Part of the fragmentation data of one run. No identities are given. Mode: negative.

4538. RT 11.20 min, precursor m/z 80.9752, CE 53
58.7175;964  64.3963;874  68.8357;999

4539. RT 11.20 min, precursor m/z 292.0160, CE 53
74.0251;999  91.9901;700  96.9021;535  118.0523;874  119.8832;495  259.9976;689

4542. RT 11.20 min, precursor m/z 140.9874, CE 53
83.1115;992  89.0038;886  91.9926;999  113.1396;941  125.0380;836

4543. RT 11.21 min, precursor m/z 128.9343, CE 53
55.0157;385  64.0769;367  75.0863;488  84.9435;999  91.9911;958

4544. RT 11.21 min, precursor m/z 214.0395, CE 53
60.0116;460  74.0252;651  88.0412;890  91.9911;999  117.9316;516  118.0526;824  139.8340;424  190.9333;458  202.7578;492

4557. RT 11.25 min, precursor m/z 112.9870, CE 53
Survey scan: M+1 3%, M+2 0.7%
63.1632;17  68.9958;999  112.9869;47

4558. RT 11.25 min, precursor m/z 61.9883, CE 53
61.9883;999

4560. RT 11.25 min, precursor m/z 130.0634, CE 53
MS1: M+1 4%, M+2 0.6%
78.4639;49  88.0410;540  89.0444;999  89.7757;48  91.9910;102

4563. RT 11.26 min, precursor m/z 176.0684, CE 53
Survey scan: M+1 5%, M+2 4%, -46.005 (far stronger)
74.1058;40  88.0411;999  100.8624;45  130.0638;82

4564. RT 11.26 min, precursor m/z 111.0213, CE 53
55.3473;246  78.9596;999  88.3345;285

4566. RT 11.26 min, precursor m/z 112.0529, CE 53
50.1411;175  54.1401;162  56.8271;171  68.8334;194  75.5120;245  91.9926;267  101.5378;218  107.2460;204  112.0532;999

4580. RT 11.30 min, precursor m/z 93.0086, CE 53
54.5338;790  63.0923;717  65.0145;999  72.1197;765  73.1451;774  79.8474;830

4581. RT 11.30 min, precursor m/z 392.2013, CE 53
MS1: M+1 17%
54.9595;91  58.8959;94  88.0411;999  134.8932;119  216.2520;102  301.1206;117

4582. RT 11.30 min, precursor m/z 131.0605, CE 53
65.0114;47  66.0612;43  88.0410;562  89.0444;999  91.9887;109  91.9942;82

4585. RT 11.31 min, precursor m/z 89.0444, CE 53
50.4783;901  51.7766;824  75.2580;999

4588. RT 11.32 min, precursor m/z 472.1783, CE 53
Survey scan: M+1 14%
75.0395;297  88.0415;999  89.0236;269  91.9884;776  91.9946;641

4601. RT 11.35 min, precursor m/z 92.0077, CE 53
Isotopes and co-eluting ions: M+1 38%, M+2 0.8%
55.8380;722  57.0064;622  66.4315;999

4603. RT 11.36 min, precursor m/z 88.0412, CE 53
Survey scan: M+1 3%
53.8973;58  65.9564;56  67.8346;57  88.0412;999

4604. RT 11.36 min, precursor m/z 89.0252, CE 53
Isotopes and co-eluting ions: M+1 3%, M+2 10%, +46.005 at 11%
70.6887;24  86.7655;25  87.0092;30  89.0252;999

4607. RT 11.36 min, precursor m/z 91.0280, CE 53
53.8174;792  62.2607;999

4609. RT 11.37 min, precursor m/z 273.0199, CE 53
66.0337;449  68.0737;447  68.9959;999  80.9210;432  91.9896;505  166.1518;521  195.0400;574  204.1359;626  210.8797;552  220.1745;547

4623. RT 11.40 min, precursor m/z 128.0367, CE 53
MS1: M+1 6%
71.6591;46  73.3437;48  90.1563;47  91.9916;133  109.1820;52  114.6422;51  128.0368;999

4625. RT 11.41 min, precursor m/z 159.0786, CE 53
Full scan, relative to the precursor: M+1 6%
88.0412;689  91.9898;285  105.0902;244  115.0888;264  137.0616;224  159.0786;999

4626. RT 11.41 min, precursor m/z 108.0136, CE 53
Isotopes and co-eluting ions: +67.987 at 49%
61.9884;72  63.9624;999  64.9703;78  91.9898;21  108.0143;27

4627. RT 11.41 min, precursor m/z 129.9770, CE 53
54.7303;38  61.9883;805  62.6073;36  71.4614;40  76.6571;44  81.4694;43  88.0411;999  115.9191;46  117.3281;41

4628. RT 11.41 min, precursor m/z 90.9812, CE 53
54.1114;739  56.6118;849  58.7150;776  59.6591;999  61.4556;829  66.2968;871  87.5108;893

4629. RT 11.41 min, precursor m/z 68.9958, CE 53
56.9768;999  66.7062;892

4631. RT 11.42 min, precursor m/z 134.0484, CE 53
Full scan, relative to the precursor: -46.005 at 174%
50.1835;210  50.4940;213  67.5909;223  73.3202;233  75.5144;222  88.2942;279  91.9897;400  96.2591;253  107.0382;391  134.0493;999

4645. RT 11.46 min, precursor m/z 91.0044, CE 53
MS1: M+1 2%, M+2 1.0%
51.2978;811  57.4368;931  59.8526;999  61.1366;885

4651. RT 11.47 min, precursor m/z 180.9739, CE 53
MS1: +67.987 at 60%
51.7423;627  83.4163;690  91.9918;999

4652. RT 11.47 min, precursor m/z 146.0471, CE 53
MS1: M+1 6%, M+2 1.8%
50.9434;13  61.9883;999  91.9896;25  103.0607;51

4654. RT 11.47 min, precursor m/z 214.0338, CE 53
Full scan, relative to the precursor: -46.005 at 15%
91.9930;888  102.0573;864  128.0358;878  146.0474;999

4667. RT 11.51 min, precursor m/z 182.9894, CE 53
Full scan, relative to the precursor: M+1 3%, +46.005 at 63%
68.9958;999  112.9871;216

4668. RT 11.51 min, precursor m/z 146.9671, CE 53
51.9399;50  61.9883;999  102.0572;133  103.0542;100  103.0605;692  104.1039;62  129.0403;313  134.9242;67

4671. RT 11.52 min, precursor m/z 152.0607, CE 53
61.9055;163  91.9889;386  91.9940;229  107.0679;999  134.0506;402  152.0610;365

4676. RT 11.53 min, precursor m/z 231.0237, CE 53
61.9884;999  91.9925;405  102.0574;303  178.8493;263  181.8945;251  182.8139;304  182.8305;278

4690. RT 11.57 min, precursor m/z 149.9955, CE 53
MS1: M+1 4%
79.0120;323  91.9909;999  119.1261;362  149.9958;616

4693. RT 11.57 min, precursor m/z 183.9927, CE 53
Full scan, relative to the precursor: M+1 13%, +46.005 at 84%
54.9752;144  68.9958;999  69.9994;300  91.9917;186  120.0412;149  154.1105;145

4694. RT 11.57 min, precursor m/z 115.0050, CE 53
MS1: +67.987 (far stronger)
53.6091;330  67.3272;340  91.9898;999  91.9950;452  94.4669;379  95.1348;405  100.5493;370  106.2228;345

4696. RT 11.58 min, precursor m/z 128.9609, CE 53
84.9439;999  85.7531;497  94.6959;512  100.0422;556  108.8164;476

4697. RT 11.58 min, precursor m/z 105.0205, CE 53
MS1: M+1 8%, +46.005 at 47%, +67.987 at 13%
50.9107;227  59.0140;999  59.7114;214  60.0856;264  69.3011;227  71.1595;211  72.7343;231

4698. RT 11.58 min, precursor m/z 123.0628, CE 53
51.7932;773  55.5040;902  63.4282;840  68.4825;824  69.4496;805  76.4998;796  77.0289;874  85.8502;826  120.5556;999

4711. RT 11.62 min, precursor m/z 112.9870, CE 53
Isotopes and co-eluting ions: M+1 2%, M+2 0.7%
68.9958;999  76.9558;17  85.9714;17  112.9870;63

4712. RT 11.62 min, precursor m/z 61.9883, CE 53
61.9883;999

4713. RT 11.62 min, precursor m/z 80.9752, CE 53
51.6692;911  61.4041;944  66.0368;999

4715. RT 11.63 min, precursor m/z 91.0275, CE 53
56.5174;775  79.6485;999

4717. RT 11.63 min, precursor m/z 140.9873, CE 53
51.8936;555  51.9523;419  53.0116;533  69.0811;651  91.9913;999

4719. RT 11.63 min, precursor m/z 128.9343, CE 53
51.8968;340  67.9859;364  68.0050;377  73.9390;470  84.9438;999  91.1050;425  105.1138;439

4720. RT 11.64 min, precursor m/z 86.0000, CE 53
63.7616;278  68.5736;229  86.0002;999

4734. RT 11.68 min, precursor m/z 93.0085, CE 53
53.7220;639  62.7969;668  65.0147;980  83.3730;595  93.0103;999

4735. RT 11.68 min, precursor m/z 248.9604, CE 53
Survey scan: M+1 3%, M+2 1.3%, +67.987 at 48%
60.9858;259  91.9885;554  91.9935;706  112.9873;999  133.1341;316  179.7812;305  188.0777;317

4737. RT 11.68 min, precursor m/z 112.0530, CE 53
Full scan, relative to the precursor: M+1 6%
60.0450;62  65.0921;60  91.9915;225  112.0531;999

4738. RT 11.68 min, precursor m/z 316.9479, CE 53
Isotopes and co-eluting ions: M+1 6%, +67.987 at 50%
53.9319;157  91.9320;171  112.9870;999  191.0756;182  197.9004;203  224.8397;219  262.2065;190  270.3163;214  274.2585;165  277.9401;168

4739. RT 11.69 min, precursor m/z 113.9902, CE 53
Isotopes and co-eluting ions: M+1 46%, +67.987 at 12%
59.3379;229  79.3120;259  89.6988;300  91.9904;999  102.9310;260

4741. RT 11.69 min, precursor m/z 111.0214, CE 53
59.6274;65  78.9594;999  89.4468;87  91.9908;135

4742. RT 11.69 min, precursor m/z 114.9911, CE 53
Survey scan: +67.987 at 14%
50.1191;667  51.8405;999  58.8986;673  63.3938;704  70.0199;713  72.5803;791  81.5262;801

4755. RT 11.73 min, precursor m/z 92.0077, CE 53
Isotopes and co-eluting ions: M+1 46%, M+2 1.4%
56.1037;961  59.5514;912  74.6613;999  75.3538;911

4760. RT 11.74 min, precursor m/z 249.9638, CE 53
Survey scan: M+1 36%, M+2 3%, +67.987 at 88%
73.3395;641  80.1866;678  80.4453;586  81.1623;697  91.9921;886  145.7520;753  157.2131;795  179.6702;999  190.2365;812

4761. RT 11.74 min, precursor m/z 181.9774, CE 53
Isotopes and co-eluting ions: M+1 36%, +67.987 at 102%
50.2220;351  52.2455;368  53.3056;310  66.2483;415  91.9881;414  91.9929;999  120.4101;352  126.2123;386  136.0041;458  168.7701;469

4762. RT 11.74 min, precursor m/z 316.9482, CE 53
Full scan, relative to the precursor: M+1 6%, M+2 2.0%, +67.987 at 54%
91.9881;733  91.9944;999  129.8816;317  135.8955;378  268.8137;351

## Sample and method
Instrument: Thermo Q Exactive Orbitrap
Study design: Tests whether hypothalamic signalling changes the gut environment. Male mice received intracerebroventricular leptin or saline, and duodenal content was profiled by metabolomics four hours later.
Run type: pooled QC
Run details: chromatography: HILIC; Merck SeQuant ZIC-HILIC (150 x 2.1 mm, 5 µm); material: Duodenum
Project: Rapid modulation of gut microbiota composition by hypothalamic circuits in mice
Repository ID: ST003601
